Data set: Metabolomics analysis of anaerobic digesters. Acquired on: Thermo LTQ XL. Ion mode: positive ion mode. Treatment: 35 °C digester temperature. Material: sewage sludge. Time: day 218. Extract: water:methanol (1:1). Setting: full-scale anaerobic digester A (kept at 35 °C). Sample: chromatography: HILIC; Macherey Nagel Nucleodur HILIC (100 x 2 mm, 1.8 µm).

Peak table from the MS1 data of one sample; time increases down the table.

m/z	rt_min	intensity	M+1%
60.044	23.12	3.0e5	-
325.073	23.12	3.0e4	-
268.099	23.12	1.6e4	-
81.987	23.13	1.5e4	-
593.201	23.13	1.1e4	-
77.004	23.13	1.0e4	-
130.058	23.15	8.2e3	-
482.404	23.16	1.1e4	-
164.094	23.16	1.0e4	-
406.202	23.16	9.7e3	-
346.163	23.16	9.5e3	-
218.033	23.16	9.3e3	-
56.049	23.16	8.3e3	-
164.099	23.19	2.4e4	-
114.091	23.19	1.5e4	-
164.124	23.19	1.4e4	-
553.208	23.19	1.1e4	-
165.115	23.21	1.5e4	-
118.086	23.22	7.3e4	-
199.039	23.22	1.1e4	-
164.085	23.22	8.2e3	-
164.129	23.24	9.4e3	-
242.087	23.27	2.6e4	-
112.895	23.27	1.1e4	-
286.127	23.27	9.7e3	-
60.044	23.29	3.2e5	-
268.103	23.29	2.7e4	-
178.125	23.29	2.5e4	-
593.202	23.29	9.9e3	-
286.098	23.29	9.3e3	-
286.121	23.30	2.4e4	-
286.130	23.30	1.0e4	-
89.079	23.30	9.2e3	-
610.179	23.30	8.5e3	-
193.142	23.32	9.0e3	-
289.112	23.33	9.7e3	-
81.044	23.35	8.8e3	-
88.075	23.38	1.8e5	-
146.093	23.38	3.0e4	-
165.109	23.39	3.9e5	5
286.102	23.39	1.0e4	-
164.104	23.42	4.0e4	-
164.079	23.42	1.9e4	-
114.091	23.44	2.0e4	-
164.140	23.44	1.6e4	-
164.128	23.44	9.6e3	-
130.159	23.45	3.6e5	-
81.987	23.45	1.0e4	-
414.321	23.47	1.1e4	-
79.989	23.48	3.6e5	-
326.067	23.48	2.3e4	-
158.996	23.48	1.4e4	-
60.044	23.50	3.3e5	-
164.120	23.51	2.4e4	-
196.952	23.51	1.0e4	-
302.305	23.51	9.9e3	-
79.989	23.53	3.7e5	-
74.096	23.53	1.7e5	-
64.015	23.53	1.6e5	-
164.140	23.54	2.1e4	-
164.080	23.54	2.0e4	-
81.988	23.54	1.5e4	-
104.107	23.54	1.0e4	-
88.075	23.59	1.8e5	3
118.086	23.60	8.3e4	-
198.185	23.60	3.6e4	-
166.116	23.60	1.4e4	-
146.094	23.62	1.9e4	-
286.098	23.62	9.8e3	-
60.044	23.63	3.2e5	-
176.139	23.63	2.3e4	-
130.159	23.66	3.6e5	-
164.106	23.66	7.4e4	-
164.171	23.68	1.9e4	-
326.067	23.68	1.4e4	-
394.353	23.68	8.3e3	-
117.113	23.69	2.2e4	-
286.107	23.74	1.9e4	-
81.044	23.74	8.6e3	-
164.113	23.75	9.6e4	-
286.121	23.75	2.3e4	-
88.075	23.77	2.0e5	2
268.098	23.77	2.0e4	-
164.080	23.77	1.4e4	-
81.988	23.78	1.7e4	-
164.107	23.81	8.7e4	-
165.116	23.83	1.4e4	-
60.063	23.83	1.4e4	-
74.096	23.86	1.3e5	-
286.105	23.86	1.5e4	-
164.095	23.86	9.2e3	-
165.109	23.89	3.2e5	-
79.989	23.89	3.1e5	1
164.107	23.89	9.0e4	-
112.896	23.89	1.4e4	-
345.170	23.89	1.3e4	-
164.120	23.89	1.1e4	-
146.099	23.89	1.0e4	-
60.044	23.92	3.3e5	-
79.989	23.92	2.9e5	-
